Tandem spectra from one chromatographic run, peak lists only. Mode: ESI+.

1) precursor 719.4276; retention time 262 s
        peak    ProductMz    Intensity
--------------------------------------
           1      359.172          999
           2      571.324          634
           3      472.253          550
           4      246.089          504
           5      719.427          426
           6      473.257          409
           7      360.178          358
           8      227.176          241
           9      570.360          235
          10      444.261          217

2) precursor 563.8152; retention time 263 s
        peak    ProductMz    Intensity
--------------------------------------
           1      397.239          999
           2      563.816          847
           3      407.228          790
           4      379.244          786
           5      425.236          761
           6      226.120          733
           7      159.078          729
           8       86.097          700
           9      351.698          676
          10      197.126          618

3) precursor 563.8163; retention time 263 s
        peak    ProductMz    Intensity
--------------------------------------
           1      312.155          999
           2      254.161          789
           3      397.241          617
           4       86.096          596
           5      401.229          493
           6      173.129          486
           7      294.142          455
           8      351.698          447
           9      197.129          420
          10      379.236          377

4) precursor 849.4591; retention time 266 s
        peak    ProductMz    Intensity
--------------------------------------
           1      849.458          999
           2      574.288          350
           3      558.206          153
           4      784.382          114
           5      807.998          106
           6      815.481          104
           7      791.420           91
           8      847.383           81
           9      575.294           74
          10      790.907           71

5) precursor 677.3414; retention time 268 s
        peak    ProductMz    Intensity
--------------------------------------
           1      349.149          999
           2      677.344          662
           3      331.140          475
           4      120.080          402
           5      202.081          365
           6      564.314          331
           7      350.149          258
           8      321.154          249
           9      448.220          230
          10      174.087          228

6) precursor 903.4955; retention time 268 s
        peak    ProductMz    Intensity
--------------------------------------
           1      903.494          999
           2      441.269          254
           3      477.269          210
           4      342.201          194
           5      857.057          101
           6      588.338           97
           7      771.463           88
           8      527.762           86
           9      709.696           81
          10      864.324           80

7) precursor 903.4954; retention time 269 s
        peak    ProductMz    Intensity
--------------------------------------
           1      903.495          999
           2      477.268          233
           3      588.337          228
           4      441.261          180
           5      489.267          156
           6      633.366          114
           7      560.341          106
           8      589.342          103
           9      797.926           98
          10      843.989           97

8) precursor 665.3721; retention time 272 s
        peak    ProductMz    Intensity
--------------------------------------
           1      173.128          999
           2      428.285          382
           3      201.124          308
           4      591.345          214
           5       86.098          119
           6      169.098           92
           7      288.152           91
           8      665.368           88
           9      147.114           81
          10      174.132           76

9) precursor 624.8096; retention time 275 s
        peak    ProductMz    Intensity
--------------------------------------
           1      622.029          999
           2      623.030          172
           3      247.114          166

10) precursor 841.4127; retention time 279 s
        peak    ProductMz    Intensity
--------------------------------------
           1      841.411          999
           2      349.148          434
           3      797.377          211
           4      448.220          182
           5      787.890          145
           6      332.134          143
           7      219.094          129
           8      834.441          125
           9      838.857          125
          10      187.071          123

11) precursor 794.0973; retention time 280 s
        peak    ProductMz    Intensity
--------------------------------------
           1      407.740          999
           2      783.910          421
           3      783.409          395
           4      408.234          392
           5      701.887          370
           6      588.798          267
           7      632.860          267
           8      136.077          262
           9      645.359          259
          10      489.264          256

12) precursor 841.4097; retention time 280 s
        peak    ProductMz    Intensity
--------------------------------------
           1      841.414          999
           2      120.077          186
           3      838.819          160
           4      796.894          140
           5      703.867          134
           6      187.070          133
           7      418.225          124
           8      349.157          117
           9      650.283          116
          10      631.846          113

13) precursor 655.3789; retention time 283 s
        peak    ProductMz    Intensity
--------------------------------------
           1      246.091          999
           2      359.175          769
           3      442.265          757
           4      472.260          698
           5      571.325          619
           6      443.269          461
           7      325.184          450
           8      360.179          376
           9      444.264          357
          10      231.167          354

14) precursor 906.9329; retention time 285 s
        peak    ProductMz    Intensity
--------------------------------------
           1      906.934          999
           2      897.921           67
           3      785.083           66
           4      769.368           63
           5      840.219           59
           6      862.982           57
           7      904.458           55
           8      904.823           55
           9      246.099           54
          10      808.301           51

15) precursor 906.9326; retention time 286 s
        peak    ProductMz    Intensity
--------------------------------------
           1      906.933          999
           2      862.404          127
           3      276.120          114
           4      347.163          104
           5      769.871           98
           6      246.090           89
           7      892.452           82
           8      159.076           80
           9      769.361           77
          10      333.133           76

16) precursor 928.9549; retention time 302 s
        peak    ProductMz    Intensity
--------------------------------------
           1      928.952          999
           2      925.994          209
           3      879.382          147
           4      926.477          140
           5      564.317          130
           6      841.734          123
           7      923.551          115
           8      644.013          103
           9      565.323           99
          10      927.090           98

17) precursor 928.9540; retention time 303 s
        peak    ProductMz    Intensity
--------------------------------------
           1      928.950          999
           2      925.507          142
           3      345.193           89
           4      926.756           88
           5      716.381           75
           6      921.433           74
           7      289.207           73
           8      715.326           71
           9      677.405           70
          10      288.195           64

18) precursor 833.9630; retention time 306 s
        peak    ProductMz    Intensity
--------------------------------------
           1      833.963          999
           2      662.387          526
           3      450.237          438
           4      563.321          344
           5      775.472          319
           6      451.237          270
           7      565.333          152
           8      810.607          141
           9      390.178          140
          10      827.893          136

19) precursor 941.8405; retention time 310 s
        peak    ProductMz    Intensity
--------------------------------------
           1      450.236          999
           2      774.377          702
           3      889.566          576
           4      563.331          457
           5      873.744          431
           6      851.712          423
           7      776.482          416
           8      775.237          405
           9      532.566          390
          10      564.349          379

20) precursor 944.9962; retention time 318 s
        peak    ProductMz    Intensity
--------------------------------------
           1      441.371          999
           2      944.998          572
           3      424.359          483
           4      599.414          333
           5      423.356          277
           6      204.094          272
           7      323.098          262
           8      442.369          262
           9      942.123          230
          10      797.454          215

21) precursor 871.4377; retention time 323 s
        peak    ProductMz    Intensity
--------------------------------------
           1      871.433          999
           2      345.191          297
           3      260.108          292
           4      791.160          152
           5      695.368          127
           6      612.821          123
           7      374.183          121
           8      849.892          119
           9      577.277          117
          10      625.275          117

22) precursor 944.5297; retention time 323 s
        peak    ProductMz    Intensity
--------------------------------------
           1      441.372          999
           2      423.363          920
           3      424.366          320
           4      442.373          307
           5      599.389          209
           6      309.115          159
           7      305.085          145
           8      635.419          127
           9      163.063          122
          10      203.185          121

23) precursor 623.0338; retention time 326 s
        peak    ProductMz    Intensity
--------------------------------------
           1      623.026          999
           2      540.006          784
           3      455.981          351
           4      558.014          329
           5      477.990          212
           6      475.993          197
           7      394.973          180
           8      415.971          161
           9      161.099          152
          10      621.408          143

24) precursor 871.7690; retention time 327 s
        peak    ProductMz    Intensity
--------------------------------------
           1      871.770          999
           2      373.190          263
           3      203.082          111
           4      345.202          108
           5      866.084           98
           6      618.275           86
           7      260.103           83
           8      805.080           75
           9      504.228           67
          10      804.729           66

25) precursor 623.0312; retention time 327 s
        peak    ProductMz    Intensity
--------------------------------------
           1      623.030          999
           2      540.002          770
           3      477.988          329
           4      558.028          210
           5      201.126          196
           6      476.025          189
           7      393.964          183
           8      448.789          152
           9      367.933          151
          10      123.051          144

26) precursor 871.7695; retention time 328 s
        peak    ProductMz    Intensity
--------------------------------------
           1      871.772          999
           2      373.189          275
           3      260.104          261
           4      345.196          185
           5      203.083           85
           6      504.230           66
           7      175.088           53
           8      347.194           49
           9      374.193           48
          10      477.238           48

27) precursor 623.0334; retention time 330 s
        peak    ProductMz    Intensity
--------------------------------------
           1      540.007          999
           2      621.410          341
           3      477.988          270
           4      558.014          212
           5      475.986          161
           6      476.009          158
           7      544.013          158
           8      433.230          156
           9      369.968          151
          10      413.980          125

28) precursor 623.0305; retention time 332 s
        peak    ProductMz    Intensity
--------------------------------------
           1      540.005          999
           2      623.032          797
           3      621.431          305
           4      558.012          177
           5      455.983          167
           6      541.011          163
           7      413.973          158
           8      477.999          143
           9      436.956          141
          10      559.088          139

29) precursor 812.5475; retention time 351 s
        peak    ProductMz    Intensity
--------------------------------------
           1      184.073          999
           2      628.532          245
           3      627.539          200
           4      341.303           90
           5      625.515           66
           6      207.999           51
           7      185.073           43
           8      203.177           42
           9      169.134           41
          10      129.104           41

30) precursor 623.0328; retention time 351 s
        peak    ProductMz    Intensity
--------------------------------------
           1      623.035          999
           2      540.001          639
           3      477.987          445
           4      475.989          279
           5      558.024          254
           6      185.132          175
           7      240.176          150
           8      183.948          125
           9      360.792          122
          10      327.137          116

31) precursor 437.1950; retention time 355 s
        peak    ProductMz    Intensity
--------------------------------------
           1      437.197          999
           2      405.852          106
           3      400.839           90
           4      207.988           89
           5      248.868           78
           6      380.064           78
           7      185.148           73
           8      258.101           68
           9      108.086           65
          10      154.941           65

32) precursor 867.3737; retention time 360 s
        peak    ProductMz    Intensity
--------------------------------------
           1      453.163          999
           2      455.164          142
           3      605.552          140
           4      604.556          113
           5      861.388          109
           6      437.217          108
           7      425.242          104
           8       86.095          100
           9      455.213           97
          10      730.707           91

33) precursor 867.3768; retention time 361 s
        peak    ProductMz    Intensity
--------------------------------------
           1      453.168          999
           2      454.167          385
           3      604.535          203
           4      455.171          150
           5      603.538          147
           6      761.909          113
           7      605.536          111
           8      445.745          110
           9      228.132          105
          10      460.211           91

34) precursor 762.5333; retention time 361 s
        peak    ProductMz    Intensity
--------------------------------------
           1      184.074          999
           2      577.519          469
           3      437.194          296
           4      575.505          253
           5      578.520          217
           6      576.502          170
           7       97.100          148
           8      438.196          115
           9      639.953          106
          10      213.103          100

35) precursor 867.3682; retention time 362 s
        peak    ProductMz    Intensity
--------------------------------------
           1      453.166          999
           2      455.171          156
           3      454.173          122
           4      604.536          120
           5      603.525           73
           6      605.567           62
           7      537.196           55
           8      719.375           53
           9      844.963           53
          10      475.263           52

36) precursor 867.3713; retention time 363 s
        peak    ProductMz    Intensity
--------------------------------------
           1      453.166          999
           2      454.167          243
           3      455.167          126
           4      603.534           54

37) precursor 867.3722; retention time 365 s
        peak    ProductMz    Intensity
--------------------------------------
           1      453.169          999
           2      454.169          267
           3      455.169          117
           4      603.545           51
           5      604.538           43

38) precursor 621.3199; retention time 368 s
        peak    ProductMz    Intensity
--------------------------------------
           1      249.159          999
           2      136.074          673
           3      250.159          633
           4      606.780          529
           5      562.265          466
           6      618.623          386
           7      308.192          383
           8      278.156          376
           9      185.128          373
          10      411.230          373

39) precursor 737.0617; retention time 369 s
        peak    ProductMz    Intensity
--------------------------------------
           1      184.072          999
           2      734.564          502
           3      669.859          227
           4      518.296          203
           5      551.494          182
           6      427.226          180
           7      185.075          174
           8      735.555          162
           9      538.252          161
          10      725.896          160

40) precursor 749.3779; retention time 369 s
        peak    ProductMz    Intensity
--------------------------------------
           1      605.547          999
           2      606.558          529
           3      277.153          266
           4      249.157          226
           5      184.073          205
           6      749.379          202
           7      348.191          172
           8      577.523          169
           9      361.280          132
          10      442.270          121

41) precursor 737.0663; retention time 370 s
        peak    ProductMz    Intensity
--------------------------------------
           1      184.073          999
           2      734.574          576
           3      277.153          278
           4      243.108          247
           5      518.792          216
           6      249.164          210
           7      516.279          178
           8      437.194          173
           9      185.075          170
          10      645.318          162

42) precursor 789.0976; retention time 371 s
        peak    ProductMz    Intensity
--------------------------------------
           1      603.533          999
           2      184.073          887
           3      604.539          534
           4      559.295          252
           5      488.256          224
           6      602.526          168
           7      782.927          134
           8      518.291          114
           9      601.519           97
          10       86.099           94

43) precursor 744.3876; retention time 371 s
        peak    ProductMz    Intensity
--------------------------------------
           1      605.546          999
           2      249.161          382
           3      184.072          378
           4      603.530          360
           5      277.155          243
           6      419.225          173
           7      606.562          173
           8      595.820          172
           9      725.891          162
          10      632.383          142

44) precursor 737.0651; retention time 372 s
        peak    ProductMz    Intensity
--------------------------------------
           1      184.074          999
           2      277.154          636
           3      595.827          473
           4      249.159          417
           5      518.296          351
           6      669.360          330
           7      243.109          308
           8      645.315          285
           9      569.311          277
          10      348.189          250

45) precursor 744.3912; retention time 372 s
        peak    ProductMz    Intensity
--------------------------------------
           1      605.547          999
           2      249.158          663
           3      606.552          396
           4      277.151          282
           5      603.527          262
           6      519.301          147
           7      425.179          144
           8      354.143          136
           9      714.368          135
          10      348.192          131

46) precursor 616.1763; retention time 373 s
        peak    ProductMz    Intensity
--------------------------------------
           1      616.174          999
           2      557.163          445
           3      361.272           91
           4      381.099           89
           5      557.213           73
           6      558.178           67
           7      338.103           56
           8      283.014           53
           9      214.074           51
          10      526.239           50

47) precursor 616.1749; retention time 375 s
        peak    ProductMz    Intensity
--------------------------------------
           1      616.177          999
           2      557.171          209
           3      614.179          123
           4      558.167           89
           5      264.267           52
           6      354.907           51
           7      601.153           42
           8      337.122           42
           9      203.104           40
          10      314.142           39

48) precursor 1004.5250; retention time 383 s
        peak    ProductMz    Intensity
--------------------------------------
           1      414.170          999
           2      283.126          996
           3      513.238          259
           4      965.507          257
           5      866.806          236
           6      136.077          235
           7      867.132          216
           8      857.407          182
           9      910.795          177
          10      701.297          168

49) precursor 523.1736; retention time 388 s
        peak    ProductMz    Intensity
--------------------------------------
           1      184.073          999
           2      104.108          241
           3      125.001          130
           4      481.231           74
           5      337.271           72
           6      341.303           67
           7      482.232           56
           8      185.080           52
           9      339.293           48
          10      475.196           48

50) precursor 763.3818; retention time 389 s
        peak    ProductMz    Intensity
--------------------------------------
           1      184.073          999
           2      577.522          373
           3      761.592          253
           4      760.596          248
           5      343.196          136
           6      575.504          134
           7      185.076          132
           8      759.371          132
           9      215.139          111
          10      576.512           93

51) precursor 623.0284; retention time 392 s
        peak    ProductMz    Intensity
--------------------------------------
           1      540.013          999
           2      623.021          629
           3      558.016          283
           4      269.946          236
           5      300.309          221
           6      291.939          182
           7      310.009          174
           8      359.411          169
           9      455.994          164
          10      596.287          162

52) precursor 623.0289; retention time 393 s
        peak    ProductMz    Intensity
--------------------------------------
           1      540.003          999
           2      623.032          877
           3      283.016          459
           4      477.990          410
           5      415.969          385
           6      455.977          322
           7      475.999          236
           8      351.958          220
           9      375.033          208
          10      478.058          194

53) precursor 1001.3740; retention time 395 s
        peak    ProductMz    Intensity
--------------------------------------
           1      283.127          999
           2      343.197          502
           3      414.169          488
           4      501.190          454
           5      396.161          445
           6      293.152          424
           7      313.157          376
           8      136.078          367
           9      481.190          353
          10      215.140          296

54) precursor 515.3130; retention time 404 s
        peak    ProductMz    Intensity
--------------------------------------
           1      459.248          999
           2      104.106          267
           3      460.241          102
           4      146.983           79
           5      105.110           72
           6      299.165           64
           7      313.282           60
           8      341.120           58
           9      478.333           58
          10      515.310           58

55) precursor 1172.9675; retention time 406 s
        peak    ProductMz    Intensity
--------------------------------------
           1      358.171          999
           2      359.179          213
           3      212.103          148
           4      544.336           93
           5     1121.668           87
           6     1166.969           87
           7      522.339           74
           8      537.505           74
           9     1172.969           70
          10     1093.638           69

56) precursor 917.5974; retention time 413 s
        peak    ProductMz    Intensity
--------------------------------------
           1      482.354          999
           2      480.346          711
           3      655.559          434
           4      438.291          272
           5      104.107          267
           6      654.553          164
           7      481.348          156
           8      544.337          153
           9      339.281          138
          10      483.362          137

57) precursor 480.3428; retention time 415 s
        peak    ProductMz    Intensity
--------------------------------------
           1      184.074          999
           2      104.107          673
           3      124.999          454
           4      480.345          308
           5      339.289          303
           6      181.025          280
           7       86.097          267
           8      240.099          175
           9       98.983          125
          10      185.078           75

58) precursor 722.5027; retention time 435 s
        peak    ProductMz    Intensity
--------------------------------------
           1      184.073          999
           2      291.232          147
           3      185.077          130
           4      681.476           99
           5      133.086           99
           6      579.521           99
           7      177.110           96
           8      551.496           94
           9      722.503           93
          10      164.011           80

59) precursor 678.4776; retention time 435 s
        peak    ProductMz    Intensity
--------------------------------------
           1      184.072          999
           2      313.277          156
           3      247.207          113
           4      678.485           98
           5      291.226           96
           6      495.248           91
           7      165.092           81
           8      195.001           76
           9      494.385           72
          10      566.230           71

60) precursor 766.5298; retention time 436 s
        peak    ProductMz    Intensity
--------------------------------------
           1      184.072          999
           2      133.084          203
           3      164.005          168
           4      577.512          155
           5      578.528          153
           6      177.112          116
           7      186.076          116
           8      313.275          107
           9      515.160           92
          10      340.290           90

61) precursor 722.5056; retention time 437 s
        peak    ProductMz    Intensity
--------------------------------------
           1      184.072          999
           2      291.230          201
           3      133.089          170
           4      247.211           98
           5      578.524           91
           6      164.008           74
           7      722.500           73
           8      177.110           72
           9      337.274           71
          10      165.091           68

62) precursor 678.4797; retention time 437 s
        peak    ProductMz    Intensity
--------------------------------------
           1      184.074          999
           2      247.205          431
           3      291.232          325
           4      165.095          221
           5      133.084          212
           6      661.458          200
           7      678.481          191
           8      495.404          161
           9      177.118          134
          10      537.533          118

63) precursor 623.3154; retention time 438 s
        peak    ProductMz    Intensity
--------------------------------------
           1      623.314          999
           2      283.018          909
           3      341.303          823
           4      443.254          775
           5      342.309          433
           6      558.019          400
           7      444.248          380
           8      461.258          357
           9      184.073          326
          10      265.012          294

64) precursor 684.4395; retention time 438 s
        peak    ProductMz    Intensity
--------------------------------------
           1      684.430          999
           2      361.044           89
           3      171.026           84
           4      425.316           79
           5      211.089           74
           6      306.011           66
           7      581.613           64
           8      249.215           63
           9      355.251           62
          10      343.308           60

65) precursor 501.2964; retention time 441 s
        peak    ProductMz    Intensity
--------------------------------------
           1      461.261          999
           2      443.249          132
           3      341.303           87
           4      462.262           79
           5      477.228           70
           6      364.968           49
           7      164.008           41

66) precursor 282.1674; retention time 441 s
        peak    ProductMz    Intensity
--------------------------------------
           1      190.963          999
           2      172.951          428
           3      212.999          425
           4      228.978          386
           5      136.932          373
           6      154.943          291
           7      200.017          243
           8      174.986          208
           9      150.029          154
          10      192.958          142

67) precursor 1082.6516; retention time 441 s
        peak    ProductMz    Intensity
--------------------------------------
           1      482.323          999
           2      483.321          201
           3      464.316          150
           4      504.305           61
           5      465.319           56
           6      342.314           50
           7      461.268           45
           8      421.276           42

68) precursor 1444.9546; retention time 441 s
        peak    ProductMz    Intensity
--------------------------------------
           1      482.321          999
           2      963.645          418
           3      483.327          351
           4      964.638          231
           5      484.331           53
           6      504.302           45
           7      483.471           45
           8      848.403           41

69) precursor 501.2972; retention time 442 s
        peak    ProductMz    Intensity
--------------------------------------
           1      461.262          999
           2      341.301          104
           3      443.253           53
           4      106.117           51
           5      324.133           50
           6      146.000           44
           7      462.261           41

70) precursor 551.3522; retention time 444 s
        peak    ProductMz    Intensity
--------------------------------------
           1      551.354          999
           2      184.074          614
           3      104.105          105
           4      181.085          101
           5      185.076           72
           6      482.187           72
           7       95.086           58
           8      173.027           58
           9      313.213           57
          10      522.258           56

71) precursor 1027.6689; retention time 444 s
        peak    ProductMz    Intensity
--------------------------------------
           1      546.352          999
           2      547.362          378
           3      524.366          207
           4      104.107          147
           5      548.368          127
           6      525.372          123
           7      184.069           95
           8      882.010           90
           9      521.505           86
          10      367.139           82

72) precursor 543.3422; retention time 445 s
        peak    ProductMz    Intensity
--------------------------------------
           1      487.279          999
           2      488.283          221
           3      104.110          210
           4      146.980          149
           5      395.279           74
           6      286.129           68
           7      247.204           63
           8      529.372           62
           9      522.522           60
          10      343.662           60

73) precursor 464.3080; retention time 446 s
        peak    ProductMz    Intensity
--------------------------------------
           1      464.304          999
           2      135.113          484
           3      403.090          484
           4      246.090          456
           5      189.130          448
           6      312.148          421
           7      189.086          370
           8      292.295          370
           9      145.060          362
          10      316.982          327

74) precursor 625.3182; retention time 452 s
        peak    ProductMz    Intensity
--------------------------------------
           1      622.026          999
           2      191.107          329
           3      623.030          259
           4      625.320          221
           5      443.249          119
           6      311.138           92
           7      477.985           91
           8      251.130           87
           9      371.189           86
          10      593.834           76

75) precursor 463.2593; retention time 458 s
        peak    ProductMz    Intensity
--------------------------------------
           1      294.314          999
           2      312.327          252
           3      392.291          108
           4      448.322           80
           5      155.009           45

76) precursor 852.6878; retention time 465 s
        peak    ProductMz    Intensity
--------------------------------------
           1      184.073          999
           2      852.677          145
           3      577.519          100
           4      850.659           90
           5      366.141           71
           6      807.996           57
           7      459.206           45
           8      850.458           44
           9      322.041           44
          10      809.981           42

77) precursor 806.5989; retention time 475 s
        peak    ProductMz    Intensity
--------------------------------------
           1      184.073          999
           2      146.981          195
           3      361.275          188
           4      362.275          169
           5      446.348          102
           6      603.527           85
           7      252.206           76
           8      295.233           75
           9      650.866           73
          10      111.079           72

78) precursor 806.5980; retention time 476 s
        peak    ProductMz    Intensity
--------------------------------------
           1      184.072          999
           2      361.269          377
           3      146.980          285
           4      627.523          200
           5      389.298          197
           6      337.272          191
           7      362.274          165
           8      185.074          163
           9      749.509          152
          10      123.113          150

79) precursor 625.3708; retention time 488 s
        peak    ProductMz    Intensity
--------------------------------------
           1      622.030          999
           2      623.029          232
           3      264.262          207
           4      341.308          176
           5      292.100          146
           6      119.082          120
           7      380.208          101
           8      502.488           97
           9      123.998           93
          10      289.935           91

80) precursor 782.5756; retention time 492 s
        peak    ProductMz    Intensity
--------------------------------------
           1      184.073          999
           2      389.303          236
           3      361.276          140
           4      599.518           72
           5      146.981           71
           6      639.570           64
           7      390.309           63
           8      640.569           55
           9      641.578           47
          10      723.501           44

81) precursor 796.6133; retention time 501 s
        peak    ProductMz    Intensity
--------------------------------------
           1      184.074          999
           2      796.617          367
           3      794.605          239
           4      366.140          162
           5      655.563          110
           6      185.076           91
           7      656.564           75
           8      168.065           71
           9      339.289           61
          10      520.512           57

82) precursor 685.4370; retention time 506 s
        peak    ProductMz    Intensity
--------------------------------------
           1      184.073          999
           2      685.437          642
           3      204.084          100
           4      353.284           65
           5      264.267           65
           6      497.270           57
           7      359.168           52

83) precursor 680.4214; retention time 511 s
        peak    ProductMz    Intensity
--------------------------------------
           1      680.423          999
           2      184.074          367
           3      607.388          257
           4      495.268          254
           5      551.328          236
           6      552.336          129
           7      663.452          123
           8      608.401           73
           9      664.448           59
          10      677.416           57

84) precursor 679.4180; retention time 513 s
        peak    ProductMz    Intensity
--------------------------------------
           1      184.072          999
           2      551.328          706
           3      679.419          620
           4      495.265          558
           5      607.390          373
           6      663.456          195
           7      608.385          141
           8      496.265          133
           9      495.402          109
          10      439.213          106

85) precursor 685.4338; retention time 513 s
        peak    ProductMz    Intensity
--------------------------------------
           1      184.072          999
           2      685.435          689
           3      264.266           60

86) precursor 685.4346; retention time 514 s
        peak    ProductMz    Intensity
--------------------------------------
           1      184.073          999
           2      685.431          517
           3      552.331           73
           4      376.327           45
           5      294.131           43

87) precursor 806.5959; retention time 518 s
        peak    ProductMz    Intensity
--------------------------------------
           1      184.072          999
           2      146.981          166
           3      361.278          164
           4      185.076          153
           5      627.542          115
           6      619.529          113
           7      751.521          107
           8      617.506           99
           9      388.299           81
          10      621.554           80

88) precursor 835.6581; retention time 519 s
        peak    ProductMz    Intensity
--------------------------------------
           1      184.072          999
           2      651.528          234
           3      208.002          207
           4      652.602          204
           5      577.518          193
           6      835.665          193
           7      146.979          190
           8      777.535          156
           9      652.519          124
          10      341.310          119

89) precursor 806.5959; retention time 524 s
        peak    ProductMz    Intensity
--------------------------------------
           1      184.073          999
           2      619.525          154
           3      625.515          131
           4      361.274          131
           5      751.523          104
           6      749.505          101
           7      146.982           92
           8      605.550           91
           9      620.531           69
          10      117.069           69

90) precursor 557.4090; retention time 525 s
        peak    ProductMz    Intensity
--------------------------------------
           1      557.404          999
           2       89.059           99
           3      198.982           88
           4      378.161           77
           5      477.212           70
           6      311.079           68
           7      411.369           66
           8      223.170           64
           9      181.087           62
          10      411.234           60

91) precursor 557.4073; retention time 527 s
        peak    ProductMz    Intensity
--------------------------------------
           1      557.405          999
           2      133.085          137
           3      215.103           54
           4      555.445           49
           5      445.393           48
           6      111.109           40
           7      309.190           37
           8      385.259           36
           9      105.054           36
          10      464.977           36

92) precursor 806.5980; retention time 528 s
        peak    ProductMz    Intensity
--------------------------------------
           1      184.072          999
           2      146.980          196
           3      361.271          108
           4      185.077           94
           5      627.531           68
           6      751.520           62
           7      362.275           58
           8      619.530           57
           9      603.538           55
          10      447.346           54

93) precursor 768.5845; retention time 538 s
        peak    ProductMz    Intensity
--------------------------------------
           1      184.073          999
           2      709.515          174
           3      768.585          136
           4      710.519           70
           5      146.982           69
           6      563.544           53

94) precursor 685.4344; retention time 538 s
        peak    ProductMz    Intensity
--------------------------------------
           1      685.432          999
           2      184.074          103
           3      552.324           33
           4      608.394           32
           5      553.333           26
           6      607.437           26
           7      439.211           24
           8      496.259           24
           9      497.274           22
          10      609.397           21

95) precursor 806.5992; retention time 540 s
        peak    ProductMz    Intensity
--------------------------------------
           1      184.073          999
           2      627.524          192
           3      751.519          141
           4      146.982          135
           5      619.525          107
           6      749.507           95
           7      620.528           85
           8      625.526           77
           9      361.271           58
          10       86.096           56

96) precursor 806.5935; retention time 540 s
        peak    ProductMz    Intensity
--------------------------------------
           1      184.073          999
           2      751.529          260
           3      749.510          204
           4      625.515          200
           5      146.982          196
           6      627.530          133
           7      361.277          114
           8      387.289           93
           9      605.551           87
          10      603.535           74

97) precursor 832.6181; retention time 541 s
        peak    ProductMz    Intensity
--------------------------------------
           1      184.073          999
           2      262.252          177
           3      185.076          149
           4      652.595          148
           5      776.586          139
           6      651.541          117
           7      361.270          112
           8      653.545          110
           9      775.515          106
          10      490.460          100

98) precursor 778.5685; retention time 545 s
        peak    ProductMz    Intensity
--------------------------------------
           1      184.073          999
           2      389.302          215
           3      361.273          186
           4      185.077          131
           5      146.980          130
           6      599.508          121
           7      723.490           90
           8      387.292           86
           9      639.569           76
          10      392.291           75

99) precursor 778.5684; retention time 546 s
        peak    ProductMz    Intensity
--------------------------------------
           1      184.073          999
           2      361.270          191
           3      389.304          161
           4      392.292          109
           5      185.079           88
           6      599.499           79
           7      723.504           75
           8      337.270           64
           9      339.288           63
          10      639.567           53

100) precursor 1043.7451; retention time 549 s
        peak    ProductMz    Intensity
--------------------------------------
           1      685.432          999
           2      686.438          470
           3      687.438          119
           4      381.297           72
           5      703.430           62
           6      385.186           53
           7      383.166           52

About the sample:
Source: Homo sapiens
Mass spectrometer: maXis
Preparation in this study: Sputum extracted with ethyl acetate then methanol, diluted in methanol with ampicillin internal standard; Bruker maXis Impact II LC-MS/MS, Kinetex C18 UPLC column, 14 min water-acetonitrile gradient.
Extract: ethyl acetate and methanol
Clinical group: cystic fibrosis
Method: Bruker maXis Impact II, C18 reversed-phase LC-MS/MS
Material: sputum
Dataset: Longitudinal CF Sputum Samples
Tags: Cystic Fibrosis
